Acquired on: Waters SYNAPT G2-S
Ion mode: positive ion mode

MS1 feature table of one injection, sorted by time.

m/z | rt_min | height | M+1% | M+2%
299.145 | 2.62 | 5.7e3 | - | -
175.112 | 2.62 | 3.6e3 | - | -
254.138 | 2.71 | 6.3e3 | - | -
285.113 | 2.71 | 5.0e3 | - | -
325.174 | 2.77 | 6.0e3 | - | -
161.096 | 2.77 | 4.3e3 | - | -
316.121 | 2.77 | 3.0e3 | - | -
204.138 | 2.77 | 2.6e3 | - | -
181.122 | 2.85 | 6.9e3 | - | -
325.161 | 2.85 | 6.3e3 | - | -
367.132 | 2.85 | 6.1e3 | - | -
397.146 | 2.85 | 5.2e3 | - | -
323.146 | 2.85 | 4.3e3 | - | -
189.091 | 2.85 | 3.4e3 | - | -
303.131 | 2.91 | 6.6e3 | - | -
129.069 | 2.91 | 6.2e3 | - | -
293.149 | 2.91 | 5.8e3 | - | -
281.136 | 2.91 | 5.2e3 | - | -
177.128 | 2.91 | 4.6e3 | - | -
282.109 | 2.91 | 3.6e3 | - | -
157.065 | 2.91 | 3.5e3 | - | -
339.140 | 2.91 | 3.1e3 | - | -
262.108 | 3.00 | 6.4e3 | - | -
368.113 | 3.00 | 6.3e3 | - | -
181.050 | 3.00 | 4.9e3 | - | -
191.071 | 3.00 | 4.8e3 | - | -
485.104 | 3.00 | 4.6e3 | - | -
370.153 | 3.00 | 4.3e3 | - | -
276.124 | 3.00 | 3.6e3 | - | -
381.186 | 3.00 | 2.6e3 | - | -
365.191 | 3.00 | 1.7e3 | - | -
455.187 | 3.06 | 6.8e3 | - | -
307.151 | 3.06 | 6.3e3 | - | -
287.054 | 3.06 | 6.3e3 | - | -
312.149 | 3.06 | 4.4e3 | - | -
339.176 | 3.06 | 4.2e3 | - | -
335.145 | 3.06 | 3.5e3 | - | -
353.120 | 3.06 | 3.1e3 | - | -
341.138 | 3.06 | 2.5e3 | - | -
330.136 | 3.06 | 2.0e3 | - | -
